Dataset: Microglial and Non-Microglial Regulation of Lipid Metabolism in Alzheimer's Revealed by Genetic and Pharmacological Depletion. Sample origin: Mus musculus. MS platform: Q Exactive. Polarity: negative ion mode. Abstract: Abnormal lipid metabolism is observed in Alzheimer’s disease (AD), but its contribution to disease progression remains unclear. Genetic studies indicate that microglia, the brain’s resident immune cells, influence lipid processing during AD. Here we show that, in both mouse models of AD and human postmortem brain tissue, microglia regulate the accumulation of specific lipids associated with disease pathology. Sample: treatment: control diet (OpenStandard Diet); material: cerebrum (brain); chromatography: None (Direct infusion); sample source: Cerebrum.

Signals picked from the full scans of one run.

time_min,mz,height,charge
1.54,739.001,3.6e4,-
1.54,668.443,3.6e4,-
1.54,606.944,3.4e4,-
1.54,743.940,3.2e4,1
1.54,701.439,3.0e4,-
1.54,958.421,3.0e4,-
1.54,724.429,2.9e4,-
1.54,675.443,2.7e4,-
1.54,943.926,2.7e4,-
1.54,901.541,2.7e4,-
1.54,942.805,2.6e4,-
1.54,602.969,2.5e4,-
1.55,842.929,2.8e5,-
1.55,759.937,2.6e5,-
1.55,892.926,2.5e5,-
1.55,590.949,2.3e5,-
1.55,624.951,1.9e5,-
1.55,809.934,1.8e5,-
1.55,575.945,1.8e5,-
1.55,992.919,1.8e5,-
1.55,591.948,1.4e5,-
1.55,584.949,1.3e5,2
1.55,676.440,1.2e5,-
1.55,843.431,1.2e5,-
1.55,640.946,1.2e5,-
1.55,760.439,9.1e4,-
1.55,650.940,8.5e4,-
1.55,750.933,8.4e4,-
1.55,924.924,7.7e4,-
1.55,800.929,7.3e4,-
1.55,957.920,5.9e4,-
1.55,572.958,5.5e4,-
1.55,907.924,5.4e4,-
1.55,867.928,5.3e4,-
1.55,628.909,5.3e4,-
1.55,812.541,4.9e4,-
1.55,568.449,4.3e4,-
1.55,888.933,4.2e4,-
1.55,795.900,3.8e4,-
1.55,727.506,3.8e4,-
1.55,851.429,3.2e4,-
1.55,921.927,2.9e4,-
1.55,730.951,2.5e4,-
1.55,646.953,2.5e4,-
1.55,652.965,2.2e4,-
1.55,554.968,2.2e4,-
1.56,857.927,6.9e4,-
1.56,656.940,6.8e4,-
1.56,627.450,6.7e4,-
1.56,734.938,5.8e4,-
1.56,678.905,5.6e4,-
1.56,642.447,4.4e4,-
1.56,806.930,4.1e4,-
1.56,875.429,3.7e4,-
1.56,592.450,3.7e4,-
1.56,686.950,3.6e4,-
1.56,894.887,3.5e4,-
1.56,727.443,3.2e4,-
1.56,977.882,3.0e4,-
1.56,822.925,2.3e4,-
1.56,634.958,2.3e4,-
1.57,758.930,1.8e5,-
1.57,906.923,4.1e4,-
1.57,748.483,3.8e4,-
1.57,880.941,3.4e4,-
1.57,818.433,2.9e4,-
1.57,777.901,2.6e4,-
1.58,828.895,4.8e4,-
1.58,751.436,2.5e4,-
1.58,910.890,2.2e4,-
1.58,791.938,9.6e4,-
1.58,749.491,5.5e4,-
1.58,863.608,5.5e4,-
1.58,866.501,4.5e4,-
1.58,994.880,3.9e4,-
1.58,806.494,3.7e4,-
1.58,669.455,3.6e4,-
1.58,760.483,3.4e4,2
1.58,786.562,3.4e4,-
1.58,966.915,3.3e4,-
1.58,724.985,2.9e4,-
1.59,702.945,2.2e4,-
1.60,801.432,2.9e4,-
1.61,675.443,2.5e4,-
1.62,975.419,3.9e4,-
1.63,643.946,5.6e4,-
1.63,894.940,2.9e4,-
1.63,908.425,2.7e4,-
1.63,827.898,2.3e4,-
1.64,810.435,5.5e4,-
1.64,655.949,2.3e4,-
1.64,901.426,2.3e4,-
1.65,792.436,4.8e4,-
1.65,727.904,4.6e4,-
1.65,845.896,2.9e4,-
1.65,786.928,2.5e4,-
1.69,708.943,5.8e4,-
1.69,560.956,3.0e4,-
1.69,652.948,2.9e4,-
1.73,893.929,2.6e4,-
1.73,976.781,2.5e4,-
1.73,675.443,2.5e4,-
1.73,634.958,2.4e4,-
1.73,688.479,2.4e4,-
1.73,866.922,2.3e4,-
1.74,875.925,3.2e5,-
1.74,975.918,2.1e5,-
1.74,890.637,1.8e5,-
1.74,743.438,1.4e5,-
1.74,708.934,1.3e5,-
1.74,793.434,1.3e5,-
1.74,841.927,1.1e5,-
1.74,959.420,1.0e5,2
1.74,774.934,9.8e4,-
1.74,862.605,9.5e4,-
1.74,760.510,9.3e4,-
1.74,976.420,9.0e4,-
1.74,573.310,8.6e4,-
1.74,992.416,8.1e4,1
1.74,619.413,7.7e4,-
1.74,790.549,7.7e4,-
1.74,942.418,7.1e4,-
1.74,900.923,6.4e4,-
1.74,861.891,6.1e4,-
1.74,940.923,5.1e4,-
1.74,567.443,5.1e4,-
1.74,917.924,4.5e4,-
1.74,600.510,4.4e4,-
1.74,983.915,4.3e4,-
1.74,555.226,4.1e4,-
1.74,775.436,3.9e4,-
1.74,922.917,3.9e4,-
1.74,751.000,3.7e4,-
1.74,944.883,3.6e4,-
1.74,742.536,3.5e4,-
1.74,585.237,3.4e4,-
1.74,993.923,3.3e4,-
1.74,962.970,3.3e4,-
1.74,887.608,3.2e4,-
1.74,603.320,3.2e4,-
1.74,928.889,3.0e4,-
1.74,786.562,3.0e4,-
1.74,683.935,2.9e4,-
1.74,669.455,2.9e4,-
1.74,644.957,2.9e4,-
1.74,892.642,2.8e4,-
1.74,583.221,2.6e4,-
1.74,583.951,2.6e4,-
1.74,772.483,2.5e4,-
1.74,825.433,2.5e4,-
1.74,800.541,2.5e4,-
1.74,864.566,2.5e4,-
1.74,758.531,2.4e4,-
1.74,728.557,2.4e4,-
1.74,615.375,2.4e4,-
1.74,586.494,2.4e4,-
1.74,827.898,2.3e4,-
1.75,752.412,5.6e4,1
1.75,860.432,4.8e4,-
1.75,726.498,3.6e4,2
1.75,724.483,3.5e4,2
1.75,904.946,3.2e4,-
1.75,808.510,3.1e4,-
1.75,850.521,2.9e4,-
1.75,818.433,2.7e4,-
1.75,569.242,2.7e4,-
1.75,769.499,2.7e4,-
1.75,713.993,2.6e4,-
1.75,571.221,2.3e4,-
1.75,777.439,2.3e4,-
1.75,569.206,2.3e4,-
1.77,738.499,5.4e4,-
1.77,724.429,4.9e4,-
1.77,711.434,4.3e4,-
1.77,761.992,3.7e4,-
1.77,812.538,3.1e4,-
1.77,876.620,2.9e4,-
1.78,599.377,3.7e4,-
1.78,737.993,3.6e4,-
1.78,748.483,3.2e4,-
1.78,866.501,3.0e4,-
1.79,773.490,3.7e4,2
1.79,793.936,2.7e4,-
1.79,797.530,2.6e4,-
1.79,635.447,2.5e4,-
1.79,844.890,2.4e4,-
1.79,747.476,2.4e4,-
1.80,606.944,2.4e4,-
1.80,901.541,2.3e4,-
1.80,722.949,2.2e4,-
1.81,986.913,4.0e4,-
1.82,770.933,2.6e4,-
1.85,739.001,3.8e4,-
1.85,820.930,5.3e4,-
1.86,586.957,2.4e4,-
1.87,925.424,2.6e4,-
1.88,825.433,2.6e4,-
1.88,725.489,2.2e4,-
1.89,812.538,2.9e4,-
1.89,652.966,2.6e4,-
